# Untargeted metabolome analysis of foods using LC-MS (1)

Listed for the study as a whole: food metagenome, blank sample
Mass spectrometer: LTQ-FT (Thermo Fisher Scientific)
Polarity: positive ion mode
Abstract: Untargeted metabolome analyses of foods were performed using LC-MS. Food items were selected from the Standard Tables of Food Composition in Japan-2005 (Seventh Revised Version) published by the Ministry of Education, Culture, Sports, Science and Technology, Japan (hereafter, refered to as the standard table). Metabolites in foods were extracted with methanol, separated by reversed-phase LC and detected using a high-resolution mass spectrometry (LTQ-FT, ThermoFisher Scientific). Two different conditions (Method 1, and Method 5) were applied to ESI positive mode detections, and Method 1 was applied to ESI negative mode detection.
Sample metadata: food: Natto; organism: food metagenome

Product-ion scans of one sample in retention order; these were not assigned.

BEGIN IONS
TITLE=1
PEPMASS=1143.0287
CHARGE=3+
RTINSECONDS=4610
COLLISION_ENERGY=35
1951.683 100
1989.975 96
1963.158 75
648.104 60
1871.673 58
1964.122 55
1958.440 50
732.930 49
1938.510 45
1922.131 43
1992.467 33
1971.765 31
1781.360 31
612.562 29
END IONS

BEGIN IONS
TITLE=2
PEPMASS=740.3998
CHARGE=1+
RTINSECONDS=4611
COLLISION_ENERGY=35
478.308 100
331.020 28
410.323 23
303.198 7
263.145 7
722.378 5
313.289 4
END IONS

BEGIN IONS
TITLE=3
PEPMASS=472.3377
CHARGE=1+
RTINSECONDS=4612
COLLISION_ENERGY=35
454.410 100
355.313 62
426.247 35
329.362 29
END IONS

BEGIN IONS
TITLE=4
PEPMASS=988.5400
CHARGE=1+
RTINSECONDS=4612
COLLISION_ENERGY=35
838.163 100
860.837 79
776.404 74
831.371 70
711.722 67
954.902 60
969.951 59
939.443 50
856.638 46
572.654 43
925.756 36
673.946 29
630.632 27
615.573 25
END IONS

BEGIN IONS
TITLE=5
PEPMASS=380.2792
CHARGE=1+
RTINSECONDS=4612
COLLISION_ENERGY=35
363.296 100
262.289 86
261.181 39
244.180 34
119.926 32
362.282 28
337.401 22
243.203 17
335.360 11
278.916 7
120.995 6
345.394 5
178.133 4
177.103 4
END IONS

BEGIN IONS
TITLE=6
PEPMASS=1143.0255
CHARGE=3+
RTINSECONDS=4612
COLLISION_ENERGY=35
1976.024 100
1997.458 96
1996.168 88
732.951 35
1964.230 35
1961.241 29
1963.202 20
647.951 19
676.670 19
1905.685 16
1948.086 15
733.647 13
1980.027 13
1969.701 13
END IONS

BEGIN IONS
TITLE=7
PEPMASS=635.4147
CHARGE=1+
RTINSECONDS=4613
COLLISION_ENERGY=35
600.582 100
623.286 87
617.493 86
599.182 86
504.422 72
512.728 63
616.521 50
442.426 48
460.484 43
546.188 40
575.559 36
487.032 36
535.088 32
570.871 18
END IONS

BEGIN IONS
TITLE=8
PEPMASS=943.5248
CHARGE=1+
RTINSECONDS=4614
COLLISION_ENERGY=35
872.907 100
732.713 88
659.477 56
658.317 54
925.590 53
555.417 37
369.377 26
731.483 24
END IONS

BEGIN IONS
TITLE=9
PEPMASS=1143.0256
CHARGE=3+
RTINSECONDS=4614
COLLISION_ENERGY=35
1989.553 100
1850.171 34
1984.680 25
1922.058 23
1962.994 21
1960.633 19
1998.177 17
1940.003 17
1964.064 16
1987.661 15
733.076 15
1992.564 11
1994.650 10
1981.804 9
END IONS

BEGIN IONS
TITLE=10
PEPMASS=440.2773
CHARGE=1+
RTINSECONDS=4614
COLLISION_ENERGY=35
299.346 100
422.397 7
END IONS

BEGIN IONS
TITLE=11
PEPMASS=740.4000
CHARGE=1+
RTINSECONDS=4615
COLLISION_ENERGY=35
478.289 100
331.324 47
410.289 25
263.175 10
722.013 8
722.615 7
313.287 6
303.251 6
728.283 6
717.757 6
709.388 4
546.568 3
460.089 3
END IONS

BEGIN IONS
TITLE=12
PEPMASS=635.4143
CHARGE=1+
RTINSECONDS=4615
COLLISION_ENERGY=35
617.391 100
599.078 87
423.372 65
612.982 51
458.146 39
603.376 29
599.795 29
432.091 28
504.108 23
470.115 22
625.940 21
413.356 19
520.493 15
557.471 15
END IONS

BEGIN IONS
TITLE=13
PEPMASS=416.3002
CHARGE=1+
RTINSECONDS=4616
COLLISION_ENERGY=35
398.291 100
380.385 31
END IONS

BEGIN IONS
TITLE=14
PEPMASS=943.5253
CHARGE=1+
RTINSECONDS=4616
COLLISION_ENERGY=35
896.595 100
884.383 47
767.753 47
769.426 44
895.075 42
837.354 39
785.026 32
903.283 28
830.642 27
890.865 25
770.727 25
634.751 23
428.170 22
610.334 20
END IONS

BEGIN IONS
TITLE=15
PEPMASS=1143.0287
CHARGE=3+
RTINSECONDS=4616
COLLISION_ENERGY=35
1961.924 100
1992.041 63
1957.311 49
1992.798 44
1816.174 21
1895.744 21
1940.602 18
1924.922 16
1942.282 15
1939.775 15
1971.543 12
1887.092 11
1966.428 8
1914.068 7
END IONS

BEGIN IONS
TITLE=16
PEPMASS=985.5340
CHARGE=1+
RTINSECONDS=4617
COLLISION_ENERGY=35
967.196 100
839.124 80
818.595 63
886.761 61
932.741 60
581.533 50
658.884 42
478.484 35
879.731 35
957.186 34
756.414 33
893.968 30
846.545 29
842.853 28
END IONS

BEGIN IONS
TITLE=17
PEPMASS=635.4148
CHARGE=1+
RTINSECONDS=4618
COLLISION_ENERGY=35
599.264 100
616.839 65
617.652 57
626.142 51
579.379 51
549.108 34
613.263 33
620.942 33
590.354 30
565.041 30
489.388 29
520.776 25
441.230 23
583.428 21
END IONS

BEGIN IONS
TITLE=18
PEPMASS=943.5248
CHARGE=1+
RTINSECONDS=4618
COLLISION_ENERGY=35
923.753 100
915.029 91
879.850 77
884.366 52
830.645 37
849.273 37
916.989 36
875.679 33
663.456 33
441.470 32
527.444 30
800.845 28
925.834 27
809.631 25
END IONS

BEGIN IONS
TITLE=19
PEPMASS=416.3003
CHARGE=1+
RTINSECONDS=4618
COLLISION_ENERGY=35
398.312 100
380.361 28
END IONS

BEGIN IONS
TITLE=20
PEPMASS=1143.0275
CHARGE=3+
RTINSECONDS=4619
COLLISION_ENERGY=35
1964.595 100
1901.988 45
1995.721 36
1929.023 31
1963.598 27
1907.540 26
1903.694 25
1914.203 24
1979.522 16
1993.040 16
1958.699 16
1909.690 10
1987.970 9
1912.026 9
END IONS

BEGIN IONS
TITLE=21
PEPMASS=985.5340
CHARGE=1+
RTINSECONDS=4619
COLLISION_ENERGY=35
839.366 100
966.811 93
919.815 61
724.188 60
581.295 59
658.808 54
821.035 47
769.160 42
706.291 41
715.439 40
835.652 39
717.344 35
628.751 34
924.130 33
END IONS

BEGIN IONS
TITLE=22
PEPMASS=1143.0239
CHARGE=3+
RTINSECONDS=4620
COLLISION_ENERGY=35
1943.732 100
1824.853 84
1931.869 73
1989.874 70
1992.178 66
1965.598 61
1954.492 59
1952.710 57
1915.450 52
1922.139 46
1983.045 38
1898.672 35
1956.429 35
1988.804 28
END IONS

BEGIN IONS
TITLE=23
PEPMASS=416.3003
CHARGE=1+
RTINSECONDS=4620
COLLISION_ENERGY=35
398.237 100
380.264 20
END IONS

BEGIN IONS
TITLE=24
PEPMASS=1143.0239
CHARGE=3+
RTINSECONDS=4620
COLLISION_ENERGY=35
1932.730 100
1986.928 94
1975.512 66
1956.480 61
1993.894 49
1943.171 46
1898.779 31
1929.423 28
1931.401 26
1962.192 16
1855.671 15
1886.962 14
1991.518 13
1737.442 11
END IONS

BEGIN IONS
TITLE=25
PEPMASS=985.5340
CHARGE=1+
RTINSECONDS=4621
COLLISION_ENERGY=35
581.321 100
423.459 72
766.748 64
899.910 55
658.006 49
891.576 41
820.345 40
940.742 34
839.010 33
868.504 33
871.881 32
956.262 32
899.060 31
952.860 28
END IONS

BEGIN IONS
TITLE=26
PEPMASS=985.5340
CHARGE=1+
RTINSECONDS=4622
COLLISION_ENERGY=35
950.508 100
839.501 91
968.671 71
764.485 71
876.210 62
582.151 62
747.660 55
864.081 49
750.534 46
908.636 39
599.515 37
800.176 37
657.692 36
952.384 32
END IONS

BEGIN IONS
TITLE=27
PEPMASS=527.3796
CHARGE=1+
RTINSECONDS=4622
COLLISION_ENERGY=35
396.332 100
283.119 91
255.193 35
156.089 10
509.395 10
468.142 6
454.358 4
264.982 3
END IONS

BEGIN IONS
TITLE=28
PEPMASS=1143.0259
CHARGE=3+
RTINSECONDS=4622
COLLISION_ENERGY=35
1877.680 100
1961.641 59
1912.853 52
1926.648 38
1998.631 36
1836.134 16
1974.325 15
1959.731 14
1980.759 13
1890.928 13
1732.351 13
1907.684 12
1918.180 12
1992.857 11
END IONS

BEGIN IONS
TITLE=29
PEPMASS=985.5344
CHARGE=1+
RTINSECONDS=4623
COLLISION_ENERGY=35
775.097 100
841.341 48
967.186 46
894.996 41
581.443 33
874.222 29
731.613 28
714.512 26
931.675 25
967.868 25
946.007 24
839.112 23
658.270 22
647.152 21
END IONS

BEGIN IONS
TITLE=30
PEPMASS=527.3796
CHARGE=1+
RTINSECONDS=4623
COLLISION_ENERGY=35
396.214 100
283.078 94
255.066 32
509.257 15
156.144 10
END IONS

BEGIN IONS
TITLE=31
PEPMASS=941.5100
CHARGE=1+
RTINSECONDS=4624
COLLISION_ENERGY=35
923.671 100
897.643 93
811.322 67
883.909 57
654.453 55
645.176 52
526.245 46
781.529 30
914.349 24
870.808 20
505.199 19
888.480 19
761.649 18
731.498 18
END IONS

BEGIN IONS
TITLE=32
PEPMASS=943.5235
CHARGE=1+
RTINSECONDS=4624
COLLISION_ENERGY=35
882.919 100
773.173 68
814.388 58
926.981 57
894.513 41
838.716 41
908.414 34
599.536 32
919.018 29
802.589 25
922.176 20
898.302 18
926.112 17
685.065 15
END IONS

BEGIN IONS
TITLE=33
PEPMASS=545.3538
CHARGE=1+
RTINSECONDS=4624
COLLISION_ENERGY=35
527.343 100
440.179 26
509.281 16
422.280 8
526.585 7
536.391 4
END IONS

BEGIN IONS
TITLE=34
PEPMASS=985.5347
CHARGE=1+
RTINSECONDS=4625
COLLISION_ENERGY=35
582.492 100
908.750 75
718.233 67
914.550 55
569.389 22
422.177 11
END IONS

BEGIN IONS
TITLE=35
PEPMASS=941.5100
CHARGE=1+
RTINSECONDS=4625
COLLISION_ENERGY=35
706.249 100
913.744 90
915.996 71
749.334 54
870.531 51
561.299 41
728.605 38
877.469 33
904.792 31
819.232 26
795.718 24
627.304 22
826.783 20
810.196 19
END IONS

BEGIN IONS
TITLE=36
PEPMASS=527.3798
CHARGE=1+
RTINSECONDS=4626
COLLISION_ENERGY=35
396.202 100
283.097 99
255.110 33
156.117 14
509.224 13
265.220 3
END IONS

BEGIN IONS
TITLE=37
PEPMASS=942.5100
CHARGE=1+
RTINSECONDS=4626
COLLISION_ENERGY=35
924.667 100
712.378 68
740.729 54
875.403 38
866.773 37
680.982 33
860.995 29
799.544 28
791.516 28
917.034 27
535.355 24
880.055 23
688.611 23
666.559 23
END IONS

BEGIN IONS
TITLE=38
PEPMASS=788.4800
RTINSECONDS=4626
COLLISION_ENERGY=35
771.459 100
770.831 32
268.912 9
312.945 8
615.015 6
752.605 5
734.178 4
700.941 4
683.364 4
483.058 4
445.191 4
441.457 3
489.092 3
629.526 3
END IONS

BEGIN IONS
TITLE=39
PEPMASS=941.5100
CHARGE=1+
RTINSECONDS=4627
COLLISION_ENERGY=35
923.648 100
597.338 71
920.307 54
892.325 54
709.336 48
773.149 45
868.381 44
647.346 33
840.031 30
542.262 27
552.129 27
406.365 26
423.508 26
804.457 25
END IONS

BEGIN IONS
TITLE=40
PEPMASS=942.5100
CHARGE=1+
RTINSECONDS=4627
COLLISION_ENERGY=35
730.430 100
528.451 73
264.978 51
707.717 48
648.482 47
780.570 44
756.619 35
912.341 35
924.597 30
888.634 25
576.314 24
572.259 23
856.654 23
652.647 13
END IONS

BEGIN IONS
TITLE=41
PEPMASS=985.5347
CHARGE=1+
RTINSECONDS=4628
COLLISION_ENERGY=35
849.434 100
896.860 61
946.516 59
348.892 48
725.415 42
717.924 38
813.077 37
723.406 31
286.803 29
827.677 26
942.588 21
724.410 19
838.830 18
775.573 16
END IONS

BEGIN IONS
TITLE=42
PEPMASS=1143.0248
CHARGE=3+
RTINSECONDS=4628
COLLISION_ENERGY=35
1987.075 100
1949.037 81
1989.907 32
1999.172 31
1866.344 24
1975.911 21
1997.610 20
1913.166 17
1826.922 17
1949.768 17
1960.686 16
732.900 15
1979.572 15
1933.782 13
END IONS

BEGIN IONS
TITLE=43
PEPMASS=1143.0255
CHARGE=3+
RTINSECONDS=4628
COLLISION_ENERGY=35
1958.760 100
1931.469 33
1991.899 26
1973.732 23
1824.141 22
1940.002 16
1923.496 15
1969.871 12
1992.706 12
1880.760 11
1989.433 10
1872.191 9
1941.227 5
1813.696 5
END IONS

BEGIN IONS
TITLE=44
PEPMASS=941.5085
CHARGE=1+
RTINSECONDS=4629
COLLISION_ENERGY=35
894.109 100
909.210 97
756.547 85
924.040 83
875.620 75
802.845 73
757.344 73
929.902 68
915.504 50
927.851 42
780.684 39
472.048 38
538.490 36
676.050 35
END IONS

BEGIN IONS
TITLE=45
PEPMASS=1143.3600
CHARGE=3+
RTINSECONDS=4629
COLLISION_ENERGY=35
1956.022 100
1990.836 100
1950.673 99
1900.660 97
1985.350 95
1939.631 84
1994.756 64
1957.456 47
1998.779 38
1842.329 36
1993.967 35
1906.029 30
1971.696 28
1853.040 28
END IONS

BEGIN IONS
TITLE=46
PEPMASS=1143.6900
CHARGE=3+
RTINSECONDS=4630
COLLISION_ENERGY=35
1963.760 100
1928.529 94
1960.008 50
1988.346 47
1975.659 31
1962.086 30
1979.843 26
1860.091 24
1922.586 18
1983.466 11
1991.036 10
1939.632 7
1980.808 7
1989.675 6
END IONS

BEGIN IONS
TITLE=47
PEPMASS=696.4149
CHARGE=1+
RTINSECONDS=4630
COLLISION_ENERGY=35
678.306 100
516.525 94
355.363 89
337.196 51
679.318 48
677.370 43
640.124 34
582.429 31
661.474 29
611.268 26
608.673 26
534.152 25
497.605 23
434.148 21
END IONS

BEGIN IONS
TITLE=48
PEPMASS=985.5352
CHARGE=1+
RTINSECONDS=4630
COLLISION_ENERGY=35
864.116 100
968.910 97
807.768 84
947.088 72
805.305 64
879.939 58
933.906 46
600.251 41
965.959 38
929.675 35
896.158 29
870.553 27
936.345 23
871.985 22
END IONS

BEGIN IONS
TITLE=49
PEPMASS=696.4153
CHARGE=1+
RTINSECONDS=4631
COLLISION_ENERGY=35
355.134 100
678.628 90
517.021 72
337.096 33
263.278 31
565.427 24
589.727 23
564.376 12
253.171 11
608.709 10
536.261 8
537.390 8
499.327 8
610.580 8
END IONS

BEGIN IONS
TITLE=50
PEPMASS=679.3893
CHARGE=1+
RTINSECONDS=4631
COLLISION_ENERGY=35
661.373 100
635.644 66
651.869 65
492.286 55
629.359 49
589.588 47
564.310 37
548.401 31
547.289 25
517.208 25
493.160 24
425.439 23
633.541 22
467.511 17
END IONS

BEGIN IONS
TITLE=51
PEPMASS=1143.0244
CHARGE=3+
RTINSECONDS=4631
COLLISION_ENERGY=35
1988.733 100
1976.260 87
1863.369 76
1952.941 58
1842.466 53
1997.986 48
1972.654 43
1966.396 39
1967.828 31
1956.251 24
1991.915 23
1919.949 23
1994.344 17
1957.590 16
END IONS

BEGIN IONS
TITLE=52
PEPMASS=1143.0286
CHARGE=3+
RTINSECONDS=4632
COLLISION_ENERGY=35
1966.662 100
1979.613 73
1977.447 67
1994.364 43
1967.320 23
1944.110 20
1993.717 12
1999.098 11
1987.016 11
1992.083 9
1908.286 8
1936.705 6
1934.925 6
1920.473 6
END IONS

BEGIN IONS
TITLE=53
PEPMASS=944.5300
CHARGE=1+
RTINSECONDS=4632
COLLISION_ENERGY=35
926.127 100
857.935 48
712.626 47
908.566 45
900.107 39
700.727 39
721.610 37
797.979 36
855.786 35
638.549 30
906.354 29
828.420 28
835.157 27
813.691 24
END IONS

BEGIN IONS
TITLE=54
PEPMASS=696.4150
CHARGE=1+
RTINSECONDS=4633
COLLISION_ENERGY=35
355.147 100
499.539 45
516.901 43
678.604 40
683.444 28
263.199 26
591.883 22
677.617 19
638.408 18
651.884 16
245.229 15
603.546 14
536.418 12
337.230 12
END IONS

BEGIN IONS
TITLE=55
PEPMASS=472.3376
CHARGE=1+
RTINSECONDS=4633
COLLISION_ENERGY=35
454.321 100
355.291 68
426.260 35
329.378 25
END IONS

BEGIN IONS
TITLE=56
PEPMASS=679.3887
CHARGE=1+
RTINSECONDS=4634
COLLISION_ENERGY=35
549.992 100
649.762 83
547.278 79
517.734 69
468.144 64
427.122 64
604.609 60
652.618 59
396.225 56
520.305 55
662.385 41
567.225 34
466.716 30
368.710 26
END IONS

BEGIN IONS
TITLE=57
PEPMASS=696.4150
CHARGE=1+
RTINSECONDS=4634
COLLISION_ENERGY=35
517.689 100
679.464 82
356.378 68
678.328 49
662.406 43
478.880 38
605.533 37
355.229 34
665.120 34
264.265 30
504.594 29
667.709 24
556.220 23
643.467 22
END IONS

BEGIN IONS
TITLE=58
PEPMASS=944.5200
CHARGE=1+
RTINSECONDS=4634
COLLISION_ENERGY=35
926.703 100
925.839 36
870.732 27
523.272 26
795.567 24
322.396 23
759.130 21
887.526 21
598.466 19
895.075 19
669.279 19
702.543 18
484.404 18
665.472 17
END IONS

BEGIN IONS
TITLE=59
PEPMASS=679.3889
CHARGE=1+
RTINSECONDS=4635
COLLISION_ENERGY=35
670.089 100
661.039 66
634.589 48
368.119 46
643.295 43
664.664 33
434.241 32
617.401 31
433.398 29
517.408 28
502.313 28
661.908 23
602.476 21
341.242 21
END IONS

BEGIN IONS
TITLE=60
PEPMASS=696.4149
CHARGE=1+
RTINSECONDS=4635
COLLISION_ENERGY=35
679.564 100
355.047 64
669.393 57
356.278 54
666.330 39
661.007 38
517.857 37
516.786 33
678.497 28
571.405 22
531.937 21
600.274 19
622.543 17
657.144 14
END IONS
